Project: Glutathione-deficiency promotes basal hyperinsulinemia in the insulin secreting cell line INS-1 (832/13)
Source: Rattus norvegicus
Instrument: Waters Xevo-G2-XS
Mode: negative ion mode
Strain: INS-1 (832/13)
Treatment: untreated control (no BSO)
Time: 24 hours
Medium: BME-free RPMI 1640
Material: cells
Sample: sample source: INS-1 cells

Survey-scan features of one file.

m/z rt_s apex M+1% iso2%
256.962 52 7.9e3 - -
821.549 52 1.8e4 - -
661.519 52 7.0e3 - -
237.090 52 6.6e3 - -
268.098 52 6.0e3 - -
819.523 53 5.2e4 50 -
148.038 53 3.9e4 - -
135.969 53 5.2e3 - -
795.532 53 2.6e4 - -
888.669 53 9.9e3 48 -
914.684 53 9.3e3 54 -
938.687 53 8.2e3 - -
239.125 53 6.5e3 - -
323.219 54 1.2e4 20 -
916.701 54 5.7e3 38 -
312.171 54 8.7e3 - -
327.182 54 5.7e3 - -
797.535 55 1.1e4 - -
265.146 55 1.0e4 - -
269.249 55 7.7e3 - -
256.958 55 7.3e3 - -
675.535 55 5.2e3 49 -
295.263 56 2.2e4 19 -
870.615 56 7.4e3 - -
225.111 56 2.9e4 13 -
185.011 56 5.7e3 - -
255.088 57 1.5e4 - -
922.655 57 1.4e4 - -
421.328 57 1.1e4 27 -
976.700 57 7.4e3 56 -
974.689 57 5.4e3 69 -
928.701 57 5.3e4 44 15
926.684 57 4.6e4 42 -
872.638 57 4.2e4 45 -
950.685 57 4.1e4 51 -
143.382 57 3.8e4 - -
952.700 57 2.4e4 45 21
898.655 57 2.3e4 50 -
948.671 57 1.8e4 - -
475.302 57 9.9e3 - -
847.616 57 9.6e3 - -
143.900 57 9.0e3 - -
349.169 57 6.0e3 22 -
897.642 57 5.7e3 - -
978.715 57 5.2e3 - -
848.632 57 5.1e3 - -
449.360 57 7.9e3 29 -
271.229 58 6.0e3 - -
248.973 58 1.3e4 - -
862.485 59 1.0e4 - -
860.480 59 8.5e3 49 -
838.486 60 1.6e4 42 -
836.480 60 1.2e4 43 -
256.962 60 6.9e3 - -
876.577 61 6.8e3 - -
758.562 61 6.5e3 - -
1014.810 61 5.9e3 52 -
813.550 61 5.9e3 - -
734.479 61 5.7e3 - -
237.090 61 5.7e3 - -
823.559 62 2.7e4 - -
822.562 62 6.0e3 - -
848.562 62 5.3e3 - -
849.571 63 6.9e3 - -
241.073 63 6.5e3 - -
150.022 63 6.1e3 - -
250.112 63 2.5e4 - -
129.091 63 1.5e4 9 -
185.117 63 5.6e3 - -
440.195 64 7.7e3 - -
248.579 64 6.0e3 - -
221.153 65 2.0e4 18 -
220.146 65 7.6e3 - -
236.104 65 3.4e4 - -
165.054 65 1.1e4 - -
716.794 65 8.3e3 - -
825.551 65 6.2e3 - -
140.985 66 1.1e4 - -
812.464 67 1.6e4 - -
813.469 68 6.3e3 - -
839.490 68 6.1e3 - -
810.463 68 1.9e4 42 -
309.170 70 8.3e3 - -
593.171 70 1.8e4 - -
552.321 70 1.5e4 32 12
378.084 70 6.9e3 28 -
856.607 70 5.2e3 - -
635.127 71 6.4e3 31 -
338.196 71 5.9e3 - -
398.095 71 2.1e4 24 -
751.532 71 8.5e3 - -
580.353 71 8.1e3 37 -
832.593 71 7.6e3 - -
211.097 71 3.5e4 - -
167.106 71 1.6e4 15 -
434.025 71 1.6e4 25 15
412.165 71 1.1e4 23 -
107.035 71 1.1e4 - -
298.080 71 8.0e3 - -
356.049 72 5.5e4 17 -
